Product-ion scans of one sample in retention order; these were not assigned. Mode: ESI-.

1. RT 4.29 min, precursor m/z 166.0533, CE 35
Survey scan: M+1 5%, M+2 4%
166.0535 (100), 80.9639 (4), 79.9561 (46)

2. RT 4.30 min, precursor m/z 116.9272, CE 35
116.9273 (100), 99.9245 (21)

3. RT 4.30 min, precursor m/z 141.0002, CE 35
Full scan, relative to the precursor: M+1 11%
141.0008 (24), 93.0329 (5), 77.9347 (4), 74.9925 (100), 63.9612 (20)

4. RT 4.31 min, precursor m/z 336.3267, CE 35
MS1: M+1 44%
336.3274 (100), 274.8814 (2), 226.8622 (3), 58.0285 (5)

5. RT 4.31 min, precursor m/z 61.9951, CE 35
61.9952 (37), 61.9871 (100), 60.9919 (1)

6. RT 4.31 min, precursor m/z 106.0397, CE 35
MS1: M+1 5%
106.0398 (100), 86.1073 (1), 80.0935 (1), 68.0149 (1), 65.0132 (14), 64.0180 (10), 62.0197 (1), 59.9953 (5)

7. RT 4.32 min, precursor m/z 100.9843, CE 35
74.9926 (34), 60.9918 (51), 58.0286 (51), 56.9945 (100), 51.0585 (21)

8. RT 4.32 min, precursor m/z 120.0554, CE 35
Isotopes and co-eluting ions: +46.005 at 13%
120.0555 (100), 93.0334 (4), 79.0289 (6), 75.9834 (3), 69.0580 (4), 65.0134 (5), 61.9871 (12)

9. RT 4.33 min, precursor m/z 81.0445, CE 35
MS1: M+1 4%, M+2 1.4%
81.0445 (100), 65.0132 (21), 64.0180 (6)

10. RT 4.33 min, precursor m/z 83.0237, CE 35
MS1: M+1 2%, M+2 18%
83.0238 (100), 66.9580 (35)

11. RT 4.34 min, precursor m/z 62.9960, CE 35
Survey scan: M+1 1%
62.9961 (100)

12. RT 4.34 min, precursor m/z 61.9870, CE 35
61.9952 (37), 61.9871 (100), 60.9919 (1)

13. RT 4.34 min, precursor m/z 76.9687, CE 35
76.9688 (100), 59.9840 (4), 59.9661 (4)

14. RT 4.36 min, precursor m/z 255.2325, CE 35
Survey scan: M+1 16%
255.2328 (100)

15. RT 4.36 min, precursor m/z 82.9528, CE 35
82.9528 (100), 66.9579 (6)

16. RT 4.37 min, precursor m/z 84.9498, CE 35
84.9499 (100), 68.9550 (5)

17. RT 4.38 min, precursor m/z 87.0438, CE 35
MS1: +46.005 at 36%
87.0439 (100), 80.8926 (2), 75.9411 (2)

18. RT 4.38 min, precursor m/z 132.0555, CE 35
132.0557 (93), 128.0002 (8), 105.0445 (31), 93.0000 (16), 91.0289 (100), 81.0445 (19), 77.0130 (9), 67.0289 (70), 65.0133 (22), 64.0180 (8), 63.0826 (7), 54.0151 (7)

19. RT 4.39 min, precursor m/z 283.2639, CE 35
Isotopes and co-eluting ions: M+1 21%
283.2641 (100)

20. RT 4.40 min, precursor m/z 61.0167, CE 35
60.9918 (100)

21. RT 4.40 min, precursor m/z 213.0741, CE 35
213.0779 (100), 157.0151 (2), 156.0114 (2), 149.1154 (12), 148.1122 (1), 147.0998 (7), 146.0965 (1), 142.0041 (5), 141.0004 (4), 137.0461 (2), 136.0426 (3), 93.0527 (3), 92.0493 (3), 66.9648 (1), 65.9684 (2), 64.9690 (21), 63.9612 (10)

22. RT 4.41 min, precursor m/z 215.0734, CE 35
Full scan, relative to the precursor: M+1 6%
215.0735 (100), 171.0195 (1), 159.0109 (2), 158.0073 (1), 149.1155 (14), 147.0997 (7), 144.0077 (3), 143.9998 (6), 142.9962 (2), 139.0418 (2), 138.0384 (3), 93.0527 (4), 92.0493 (3), 85.0282 (4), 66.9648 (21), 65.9570 (11)

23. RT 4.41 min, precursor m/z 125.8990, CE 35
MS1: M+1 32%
125.8988 (100), 123.0508 (3), 106.2299 (4), 100.8353 (4), 100.3229 (4), 99.2451 (3), 95.6592 (4), 84.5613 (4), 79.3197 (4), 75.7425 (3), 75.7328 (4), 72.5857 (4), 72.4887 (4), 69.4356 (3), 69.4161 (4), 53.5611 (4), 51.8650 (4), 50.6456 (4)

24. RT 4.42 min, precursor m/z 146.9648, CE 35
119.0239 (4), 61.9871 (100)

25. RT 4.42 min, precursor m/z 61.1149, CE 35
60.9918 (100)

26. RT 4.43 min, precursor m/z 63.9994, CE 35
63.9994 (39), 63.9914 (100), 63.9612 (5), 62.9960 (1)

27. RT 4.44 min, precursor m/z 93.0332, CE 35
93.0333 (100), 74.9895 (2), 73.0103 (3), 65.9973 (1), 65.0384 (2), 65.0132 (2)

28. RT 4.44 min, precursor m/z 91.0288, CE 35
91.0289 (100), 75.9610 (10), 74.9895 (63), 64.0182 (4), 59.9661 (9), 50.0024 (23)

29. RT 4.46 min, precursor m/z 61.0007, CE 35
60.9918 (100)

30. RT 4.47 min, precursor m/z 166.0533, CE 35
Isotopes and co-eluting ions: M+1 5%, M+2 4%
166.0534 (100), 80.9639 (4), 79.9561 (48)

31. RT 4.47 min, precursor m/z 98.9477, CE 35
98.9478 (100), 82.9528 (2), 75.9611 (1), 64.0451 (1)

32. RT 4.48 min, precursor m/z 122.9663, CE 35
96.0442 (8), 92.8770 (8), 82.9529 (12), 82.0286 (32), 81.0826 (12), 81.0445 (100), 73.0179 (9), 65.0134 (17), 58.0287 (11), 56.9945 (48)

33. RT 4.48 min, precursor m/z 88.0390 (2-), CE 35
128.1541 (26), 108.5898 (26), 104.2473 (32), 98.6395 (25), 88.0391 (100), 83.6257 (23), 76.0496 (25), 74.7310 (24), 72.7751 (30), 72.4303 (28), 71.8550 (25), 71.6363 (27), 69.7879 (31), 69.7290 (28), 66.8467 (29), 58.3378 (27), 53.1680 (26), 51.4851 (27)

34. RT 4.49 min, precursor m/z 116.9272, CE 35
116.9273 (100), 99.9246 (20)

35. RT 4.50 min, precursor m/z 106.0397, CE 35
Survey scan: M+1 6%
106.0398 (100), 65.0133 (15), 64.0180 (11), 59.9953 (4)

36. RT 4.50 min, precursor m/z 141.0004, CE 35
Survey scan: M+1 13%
141.0007 (29), 124.9780 (5), 112.1481 (5), 101.0598 (4), 101.0026 (4), 96.9261 (5), 93.0334 (5), 79.9132 (5), 74.9926 (100), 63.9612 (33)

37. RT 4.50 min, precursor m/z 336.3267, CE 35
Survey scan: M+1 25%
336.3272 (100), 316.2875 (2), 276.2973 (2), 274.8809 (4), 218.8124 (8), 118.8902 (2), 76.0660 (2), 58.0286 (4), 54.0153 (1)

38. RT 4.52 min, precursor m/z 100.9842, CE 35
89.0086 (19), 84.9500 (26), 74.9925 (26), 62.9649 (17), 61.9762 (16), 60.9919 (30), 58.0287 (23), 56.9945 (100)

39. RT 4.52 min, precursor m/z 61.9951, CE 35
61.9952 (37), 61.9872 (100), 60.9919 (1)

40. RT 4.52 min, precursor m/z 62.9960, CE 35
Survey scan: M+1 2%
62.9961 (100)

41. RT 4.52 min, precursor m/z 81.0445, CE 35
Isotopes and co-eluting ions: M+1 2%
81.0446 (100), 65.0133 (19), 64.0180 (5)

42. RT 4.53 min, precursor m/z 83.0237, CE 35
83.0238 (100), 66.9580 (28)

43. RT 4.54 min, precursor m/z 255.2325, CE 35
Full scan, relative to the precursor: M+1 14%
255.2327 (100)

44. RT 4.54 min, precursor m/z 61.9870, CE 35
61.9951 (37), 61.9871 (100), 60.9919 (1)

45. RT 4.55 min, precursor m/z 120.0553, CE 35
120.0555 (100), 115.8463 (2), 93.0444 (3), 87.0263 (3), 83.0746 (2), 79.0290 (4), 65.0132 (3), 61.9871 (6)

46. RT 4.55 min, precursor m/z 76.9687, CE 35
76.9687 (100), 59.9840 (2), 59.9660 (3)

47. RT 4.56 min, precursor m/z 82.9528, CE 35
82.9529 (100), 66.9580 (5)

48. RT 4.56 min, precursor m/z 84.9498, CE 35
84.9499 (100), 68.9550 (5)

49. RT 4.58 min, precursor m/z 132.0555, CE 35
132.0556 (90), 105.0447 (25), 96.8734 (8), 93.0001 (16), 91.0289 (100), 87.9314 (10), 82.8777 (7), 81.0446 (22), 77.0132 (18), 67.0927 (7), 67.0289 (74), 65.0134 (22), 64.0950 (7), 64.0181 (11), 50.0023 (7)

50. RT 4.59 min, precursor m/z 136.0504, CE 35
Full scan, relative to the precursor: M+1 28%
136.0508 (100), 121.0377 (47), 118.0400 (60), 93.0444 (97), 65.9973 (88), 59.9025 (44), 53.9614 (43)

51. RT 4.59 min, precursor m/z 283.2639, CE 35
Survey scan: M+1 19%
283.2643 (100)

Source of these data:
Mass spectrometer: Q Exactive
Study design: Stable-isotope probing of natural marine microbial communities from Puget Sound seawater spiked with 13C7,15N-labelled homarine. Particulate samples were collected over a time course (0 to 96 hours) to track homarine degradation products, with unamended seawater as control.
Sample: material: marine particulate matter on filter; setting: Puget Sound seawater, 8 m depth, summer; latitude and longitude as deposited: 48.15 N, 123.01 W; time: 0 hours; method: HILIC negative mode DDA; treatment: 13C7,15N-labelled homarine; dose: 90 nM
Data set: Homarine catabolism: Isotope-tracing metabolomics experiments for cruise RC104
